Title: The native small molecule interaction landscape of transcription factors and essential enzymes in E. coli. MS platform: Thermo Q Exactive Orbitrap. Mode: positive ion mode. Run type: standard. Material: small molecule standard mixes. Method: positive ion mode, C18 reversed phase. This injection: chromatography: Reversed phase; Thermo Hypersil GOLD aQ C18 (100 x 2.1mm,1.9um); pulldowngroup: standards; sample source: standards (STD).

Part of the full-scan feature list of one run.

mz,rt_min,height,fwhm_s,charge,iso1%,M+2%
195.077,3.31,1.1e5,4,1,14,-
376.127,3.31,9.2e4,4,-,-,-
294.113,3.31,8.7e4,4,1,30,-
163.076,3.31,8.4e4,9,-,-,-
237.087,3.31,6.3e4,4,-,-,-
334.187,3.31,3.8e4,8,-,-,-
152.071,3.31,2.6e4,4,-,-,-
192.963,3.31,1.6e4,34,-,-,-
294.957,3.31,1.6e4,35,-,-,-
237.112,3.31,1.4e4,26,-,-,-
278.839,3.31,1.4e4,21,-,-,-
387.147,3.31,1.3e4,6,-,-,-
151.076,3.31,1.0e4,6,-,-,-
355.071,3.31,9.4e3,11,-,-,-
304.118,3.33,1.4e5,6,-,-,-
441.067,3.33,5.4e4,10,1,23,-
404.175,3.33,4.2e4,9,-,-,-
359.171,3.33,2.3e4,4,-,-,-
409.092,3.33,2.2e4,8,-,-,-
269.139,3.33,1.9e4,26,-,-,-
264.913,3.33,1.8e4,19,-,-,-
333.116,3.33,1.8e4,11,-,-,-
373.041,3.33,1.4e4,4,-,-,-
211.170,3.33,1.0e4,12,-,-,-
401.164,3.35,2.5e4,10,-,-,-
301.072,3.35,2.5e4,13,-,-,-
241.144,3.35,1.9e4,29,-,-,-
310.916,3.35,1.6e4,29,-,-,-
219.175,3.35,1.1e4,17,-,-,-
454.860,3.35,1.1e4,12,-,-,-
275.131,3.37,2.5e5,18,1,18,-
337.932,3.37,1.5e4,30,-,-,-
278.132,3.37,1.5e4,13,-,-,-
327.180,3.37,1.2e4,16,-,-,-
185.081,3.37,1.2e4,19,-,-,-
469.278,3.39,6.0e4,4,-,-,-
173.057,3.39,4.7e4,4,-,-,-
363.934,3.39,4.7e4,4,-,-,-
299.053,3.39,4.3e4,4,-,-,-
281.013,3.39,4.0e4,8,-,-,-
245.076,3.39,3.7e4,4,-,-,-
233.081,3.39,3.7e4,11,-,-,-
297.170,3.39,1.4e4,18,-,-,-
410.318,3.39,1.3e4,18,-,-,-
209.011,3.41,2.5e5,4,-,-,-
350.925,3.41,2.4e5,4,1,15,-
271.076,3.41,1.9e5,6,-,-,-
255.032,3.41,1.9e5,6,-,-,-
357.128,3.41,1.8e5,4,-,-,-
221.010,3.41,1.8e5,4,-,-,-
339.091,3.41,1.7e5,4,-,-,-
253.065,3.41,1.7e5,4,-,-,-
235.028,3.41,1.7e5,4,-,-,-
454.988,3.41,1.6e5,4,-,-,-
249.005,3.41,1.5e5,6,-,-,-
257.097,3.41,1.4e5,4,-,-,-
353.068,3.41,1.4e5,4,-,-,-
296.035,3.41,1.3e5,4,-,-,-
358.907,3.41,1.2e5,4,-,-,-
254.024,3.41,1.2e5,4,-,-,-
269.048,3.41,1.1e5,7,-,-,-
368.936,3.41,1.1e5,7,1,16,-
361.023,3.41,1.0e5,4,-,-,-
211.006,3.41,1.0e5,4,-,-,-
303.048,3.41,1.0e5,4,-,-,-
301.020,3.41,9.8e4,4,-,-,-
268.040,3.41,9.4e4,4,-,-,-
227.022,3.41,8.4e4,4,-,-,-
225.044,3.41,7.9e4,6,-,-,-
221.049,3.41,7.4e4,4,-,-,-
334.953,3.41,7.4e4,4,-,-,-
267.037,3.41,7.4e4,4,-,-,-
225.070,3.41,7.1e4,4,-,-,-
444.959,3.41,6.9e4,4,-,-,-
250.003,3.41,6.7e4,4,-,-,-
310.051,3.41,6.3e4,4,-,-,-
277.055,3.41,6.0e4,4,-,-,-
282.019,3.41,5.8e4,4,-,-,-
189.022,3.41,5.6e4,4,-,-,-
204.995,3.41,5.6e4,4,-,-,-
310.979,3.41,4.9e4,4,-,-,-
367.964,3.41,4.9e4,4,-,-,-
317.063,3.41,4.8e4,4,-,-,-
340.897,3.41,4.7e4,4,-,-,-
222.009,3.41,4.3e4,4,-,-,-
398.983,3.41,4.2e4,4,-,-,-
315.036,3.41,4.2e4,4,-,-,-
314.027,3.41,4.2e4,4,-,-,-
378.961,3.41,3.9e4,4,-,-,-
321.058,3.41,3.7e4,4,-,-,-
276.269,3.41,3.4e4,7,-,-,-
229.017,3.41,3.4e4,4,-,-,-
272.035,3.41,3.3e4,4,-,-,-
232.990,3.41,3.2e4,4,-,-,-
360.904,3.41,3.1e4,4,-,-,-
396.323,3.41,3.1e4,17,-,-,-
348.930,3.41,3.1e4,4,-,-,-
343.006,3.41,3.0e4,4,-,-,-
254.996,3.41,2.9e4,4,-,-,-
273.043,3.41,2.9e4,11,-,-,-
428.940,3.41,2.9e4,4,-,-,-
253.039,3.41,2.9e4,4,-,-,-
348.878,3.41,2.7e4,4,-,-,-
227.077,3.41,2.6e4,4,-,-,-
382.952,3.41,2.4e4,4,-,-,-
338.342,3.41,2.2e4,20,-,-,-
413.267,3.41,1.9e4,47,-,-,-
179.000,3.41,1.7e4,39,-,-,-
250.030,3.41,1.6e4,8,-,-,-
323.147,3.41,1.5e4,24,-,-,-
286.959,3.42,1.0e5,4,-,-,-
221.081,3.42,1.0e5,6,-,-,-
284.962,3.42,1.0e5,4,-,-,-
183.138,3.42,1.8e4,26,-,-,-
306.942,3.42,1.5e4,29,-,-,-
595.674,3.42,1.3e4,12,3,103,-
178.123,3.42,1.2e4,17,-,-,-
181.159,3.42,1.0e4,23,-,-,-
303.085,3.44,4.9e4,10,-,-,-
200.165,3.44,4.0e4,4,-,-,-
161.060,3.44,3.7e4,6,-,-,-
335.022,3.44,2.6e4,6,-,-,-
353.033,3.44,2.1e4,4,-,-,-
249.149,3.44,1.8e4,12,-,-,-
269.211,3.44,1.6e4,40,-,-,-
515.229,3.44,1.4e4,7,-,-,-
407.197,3.46,7.7e4,6,-,-,-
309.228,3.46,2.6e4,6,-,-,-
267.159,3.46,2.5e4,24,-,-,-
331.210,3.46,2.0e4,4,-,-,-
251.165,3.46,1.7e4,17,-,-,-
265.144,3.46,1.6e4,27,-,-,-
241.955,3.46,1.4e4,4,-,-,-
188.092,3.46,1.1e4,4,-,-,-
235.097,3.46,1.0e4,6,-,-,-
387.157,3.48,4.0e4,6,-,-,-
420.151,3.48,2.9e4,10,-,-,-
263.089,3.48,2.4e4,20,-,-,-
255.159,3.48,2.0e4,19,-,-,-
392.328,3.48,2.0e4,39,-,-,-
207.138,3.48,2.0e4,31,-,-,-
283.154,3.48,2.0e4,31,-,-,-
364.835,3.48,1.7e4,6,-,-,-
275.164,3.48,1.5e4,7,-,-,-
207.102,3.48,1.4e4,6,-,-,-
229.144,3.48,1.3e4,4,-,-,-
492.998,3.48,1.3e4,4,-,-,-
288.913,3.48,1.2e4,6,-,-,-
366.312,3.48,1.2e4,12,-,-,-
253.180,3.48,1.1e4,4,-,-,-
235.133,3.50,2.3e4,20,-,-,-
225.149,3.50,2.2e4,22,-,-,-
239.128,3.50,1.8e4,33,-,-,-
485.813,3.50,1.6e4,26,-,-,-
288.867,3.50,1.4e4,6,-,-,-
245.101,3.50,1.3e4,13,-,-,-
198.855,3.50,1.2e4,4,-,-,-
481.400,3.52,2.1e5,9,1,39,-
464.373,3.52,5.4e4,12,-,-,-
392.186,3.52,3.4e4,5,-,-,-
226.952,3.52,3.2e4,6,-,-,-
282.222,3.52,2.1e4,52,-,-,-
215.089,3.52,1.8e4,33,-,-,-
412.318,3.52,1.8e4,24,-,-,-
265.107,3.52,1.6e4,8,-,-,-
227.164,3.52,1.3e4,6,-,-,-
321.169,3.52,1.3e4,7,-,-,-
455.290,3.53,1.1e5,5,-,-,-
399.147,3.53,3.8e4,15,-,-,-
154.956,3.53,2.0e4,33,-,-,-
369.066,3.55,2.0e5,11,2,30,-
312.158,3.55,6.1e4,8,-,-,-
418.189,3.55,3.8e4,9,-,-,-
179.073,3.57,2.4e5,5,-,-,-
236.094,3.57,2.3e5,7,-,-,-
341.022,3.57,2.2e5,5,-,-,-
256.076,3.57,1.8e5,3,-,-,-
295.155,3.57,1.7e5,7,-,-,-
323.087,3.57,1.6e5,5,-,-,-
311.032,3.57,9.9e4,4,-,-,-
246.861,3.57,9.8e4,9,-,-,-
310.191,3.57,9.8e4,8,-,-,-
325.076,3.57,9.5e4,4,-,-,-
500.967,3.57,8.1e4,3,-,-,-
343.086,3.57,8.0e4,4,-,-,-
499.996,3.57,7.2e4,4,-,-,-
309.031,3.57,7.2e4,4,-,-,-
313.027,3.57,6.4e4,4,-,-,-
290.926,3.57,6.0e4,15,-,-,-
178.077,3.57,5.8e4,4,-,-,-
340.024,3.57,5.7e4,4,-,-,-
453.859,3.57,5.3e4,29,-,-,-
454.962,3.57,5.3e4,4,-,-,-
490.938,3.57,4.7e4,5,-,-,-
260.918,3.57,4.7e4,18,-,-,-
455.082,3.57,4.4e4,10,-,-,-
250.894,3.57,4.0e4,11,-,-,-
660.308,3.57,4.0e4,18,-,-,-
370.306,3.57,3.3e4,28,-,-,-
387.055,3.57,3.2e4,7,-,-,-
179.949,3.57,2.6e4,14,-,-,-
150.969,3.57,2.0e4,53,-,-,-
173.961,3.58,2.5e5,8,-,-,-
364.050,3.58,2.4e5,5,-,-,-
305.076,3.58,2.3e5,4,-,-,-
571.126,3.58,1.9e5,4,-,-,-
482.957,3.58,1.8e5,5,-,-,-
478.204,3.58,1.6e5,4,-,-,-
180.081,3.58,1.6e5,7,-,-,-
354.088,3.58,1.4e5,5,-,-,-
251.082,3.58,1.3e5,7,-,-,-
343.123,3.58,1.1e5,4,-,-,-
177.070,3.58,1.0e5,4,-,-,-
325.048,3.58,1.0e5,4,-,-,-
405.012,3.58,1.0e5,5,-,-,-
315.091,3.58,9.9e4,6,-,-,-
167.085,3.58,9.7e4,6,-,-,-
325.003,3.58,9.0e4,4,-,-,-
357.102,3.58,9.0e4,5,-,-,-
297.147,3.58,8.1e4,13,-,-,-
152.062,3.58,7.7e4,5,-,-,-
541.171,3.58,7.6e4,4,-,-,-
261.121,3.58,7.6e4,5,-,-,-
260.081,3.58,7.5e4,4,-,-,-
276.910,3.58,7.4e4,7,-,-,-
340.298,3.58,7.4e4,4,-,-,-
399.068,3.58,7.3e4,4,-,-,-
466.984,3.58,7.2e4,5,-,-,-
166.065,3.58,6.8e4,3,-,-,-
464.137,3.58,6.7e4,11,-,-,-
376.201,3.58,5.8e4,6,-,-,-
176.061,3.58,5.7e4,4,-,-,-
256.263,3.58,5.6e4,32,-,-,-
185.005,3.58,5.1e4,6,-,-,-
439.806,3.58,5.0e4,9,-,-,-
397.130,3.58,4.6e4,9,-,-,-
182.941,3.58,4.0e4,7,-,-,-
174.961,3.58,3.7e4,6,-,-,-
203.989,3.58,3.5e4,10,-,-,-
425.827,3.58,3.4e4,38,-,-,-
201.073,3.58,3.3e4,33,-,-,-
159.084,3.58,2.8e4,10,-,-,-
261.024,3.60,2.2e5,6,-,-,-
345.105,3.60,1.9e5,13,2,38,-
279.034,3.60,9.3e4,5,-,-,-
267.121,3.60,7.2e4,10,-,-,-
377.097,3.60,5.3e4,6,-,-,-
304.904,3.60,4.6e4,7,-,-,-
281.137,3.60,4.3e4,11,-,-,-
168.917,3.60,4.2e4,13,-,-,-
210.091,3.60,3.7e4,8,-,-,-
520.991,3.60,3.3e4,8,-,-,-
175.075,3.60,2.3e4,31,-,-,-
254.844,3.62,4.7e4,10,-,-,-
263.089,3.62,4.1e4,4,-,-,-
253.097,3.63,7.7e4,9,-,-,-
332.025,3.63,5.5e4,4,-,-,-
629.022,3.63,3.2e4,9,-,-,-
252.959,3.63,2.5e4,22,-,-,-
224.928,3.63,2.0e4,13,-,-,-
336.182,3.65,5.9e4,5,-,-,-
158.027,3.65,4.7e4,4,-,-,-
207.092,3.65,4.7e4,3,-,-,-
225.132,3.65,3.4e4,28,-,-,-
245.100,3.65,2.1e4,24,-,-,-
251.976,3.65,2.0e4,26,-,-,-
328.321,3.65,1.4e4,6,-,-,-
193.050,3.67,2.2e5,6,-,-,-
286.871,3.67,5.1e4,26,-,-,-
239.118,3.69,1.2e5,4,-,-,-
212.165,3.69,4.8e4,5,-,-,-
249.112,3.69,3.9e4,13,-,-,-
276.842,3.69,2.1e4,23,-,-,-
439.844,3.69,2.0e4,12,-,-,-
387.201,3.69,2.0e4,6,-,-,-
231.970,3.69,1.5e4,23,-,-,-
272.143,3.70,1.1e5,9,1,26,-
281.042,3.70,1.0e5,3,-,-,-
285.142,3.70,9.2e4,8,1,20,-
272.855,3.70,6.5e4,26,-,-,-
252.244,3.70,4.3e4,6,-,-,-
222.000,3.70,2.4e4,25,-,-,-
268.904,3.70,2.4e4,26,-,-,-
205.086,3.70,2.1e4,26,-,-,-
311.167,3.70,2.0e4,14,-,-,-
492.998,3.70,1.9e4,22,-,-,-
247.169,3.72,6.7e4,6,-,-,-
376.996,3.72,6.0e4,5,-,-,-
256.097,3.72,5.3e4,5,-,-,-
214.180,3.72,4.5e4,5,-,-,-
177.091,3.72,4.0e4,15,-,-,-
261.042,3.72,3.8e4,13,-,-,-
169.122,3.72,3.2e4,26,-,-,-
689.203,3.72,2.8e4,11,-,-,-
341.083,3.74,2.3e5,6,1,19,10
174.365,3.74,2.3e5,5,-,-,-
433.004,3.74,1.8e5,5,1,19,-
385.021,3.74,1.7e5,5,1,20,-
338.196,3.74,1.6e5,4,1,23,-
625.092,3.74,1.5e5,5,-,-,-
400.996,3.74,1.4e5,5,-,-,-
354.989,3.74,1.2e5,5,-,-,-
652.051,3.74,9.9e4,4,1,47,-
375.065,3.74,8.8e4,5,-,-,-
194.118,3.74,8.0e4,151,-,-,-
326.071,3.74,7.9e4,8,-,-,-
231.065,3.74,7.0e4,5,-,-,-
609.281,3.74,7.0e4,5,-,-,-
300.063,3.74,6.8e4,8,-,-,-
310.201,3.74,6.4e4,4,-,-,-
419.006,3.74,6.2e4,3,-,-,-
518.931,3.74,6.2e4,5,-,-,-
404.019,3.74,5.7e4,5,-,-,-
340.086,3.74,5.6e4,6,-,-,-
407.027,3.74,5.4e4,4,-,-,-
391.012,3.74,5.1e4,6,-,-,-
414.003,3.74,4.9e4,6,-,-,-
173.049,3.74,4.0e4,5,-,-,-
432.015,3.74,3.9e4,5,-,-,-
365.195,3.74,3.1e4,35,-,-,-
357.028,3.74,3.0e4,4,-,-,-
390.967,3.74,2.9e4,4,-,-,-
500.920,3.74,2.8e4,5,-,-,-
399.987,3.74,2.6e4,4,-,-,-
318.280,3.74,2.6e4,16,-,-,-
220.051,3.74,2.3e4,24,-,-,-
223.117,3.74,2.1e4,23,-,-,-
206.988,3.74,2.0e4,25,-,-,-
353.195,3.74,2.0e4,22,-,-,-
467.973,3.74,1.9e4,8,-,-,-
287.057,3.74,1.8e4,13,-,-,-
286.047,3.76,1.3e5,5,-,-,-
317.066,3.76,7.9e4,6,-,-,-
235.097,3.76,7.2e4,8,-,-,-
345.077,3.76,4.1e4,6,-,-,-
407.970,3.76,3.6e4,9,-,-,-
421.985,3.76,3.5e4,10,-,-,-
267.269,3.76,2.8e4,25,-,-,-
315.051,3.76,2.7e4,6,-,-,-
311.147,3.76,2.6e4,22,-,-,-
154.956,3.76,2.3e4,26,-,-,-
176.985,3.76,2.3e4,25,-,-,-
485.812,3.76,2.0e4,6,-,-,-
186.149,3.76,1.9e4,13,-,-,-
253.216,3.76,1.8e4,23,-,-,-
349.163,3.76,1.8e4,12,-,-,-
510.988,3.76,1.7e4,17,-,-,-
266.911,3.76,1.6e4,16,-,-,-
243.063,3.77,6.5e4,4,-,-,-
163.075,3.77,4.9e4,10,-,-,-
321.006,3.77,4.8e4,6,-,-,-
339.017,3.77,4.8e4,5,-,-,-
302.248,3.77,4.5e4,8,-,-,-
594.473,3.77,4.1e4,4,-,-,-
552.265,3.77,3.8e4,4,-,-,-
182.977,3.77,3.3e4,26,-,-,-
243.159,3.77,3.3e4,11,-,-,-
447.167,3.77,3.1e4,24,-,-,-
406.986,3.77,2.6e4,11,-,-,-
186.928,3.77,2.4e4,26,-,-,-
194.053,3.77,2.2e4,10,-,-,-
471.796,3.77,2.1e4,26,-,-,-
173.096,3.77,2.0e4,10,-,-,-
629.356,3.77,2.0e4,11,-,-,-
178.159,3.77,1.8e4,6,-,-,-
274.852,3.77,1.8e4,22,-,-,-
443.000,3.77,1.7e4,12,-,-,-
439.881,3.77,1.7e4,26,-,-,-
515.229,3.77,1.5e4,14,-,-,-
263.127,3.77,1.5e4,21,-,-,-
231.047,3.77,1.4e4,12,-,-,-
363.053,3.79,2.2e5,6,1,18,-
320.295,3.79,6.3e4,8,-,-,-
192.138,3.79,4.2e4,4,-,-,-
328.212,3.79,4.1e4,8,-,-,-
261.111,3.79,2.3e4,13,-,-,-
544.412,3.79,2.2e4,25,-,-,-
187.060,3.79,1.7e4,16,-,-,-
557.011,3.79,1.5e4,18,-,-,-
235.049,3.79,1.5e4,8,-,-,-
331.115,3.81,2.0e5,7,1,20,-
259.118,3.81,7.1e4,23,-,-,-
246.170,3.81,6.9e4,4,-,-,-
405.176,3.81,3.6e4,20,-,-,-
309.133,3.81,2.6e4,15,-,-,-
421.171,3.81,2.5e4,19,-,-,-
177.957,3.81,1.5e4,19,-,-,-
338.342,3.81,1.3e4,10,-,-,-
362.129,3.83,1.2e5,6,-,-,-
277.128,3.83,1.1e5,23,-,-,-
363.137,3.83,6.7e4,7,-,-,-
336.150,3.83,6.5e4,4,-,-,-
386.127,3.83,4.9e4,7,-,-,-
289.074,3.83,4.8e4,7,-,-,-
401.218,3.83,4.6e4,6,-,-,-
409.155,3.83,4.2e4,6,-,-,-
334.134,3.83,3.8e4,4,-,-,-
241.143,3.83,3.1e4,23,-,-,-
153.128,3.83,3.1e4,26,-,-,-
172.133,3.83,2.5e4,7,-,-,-
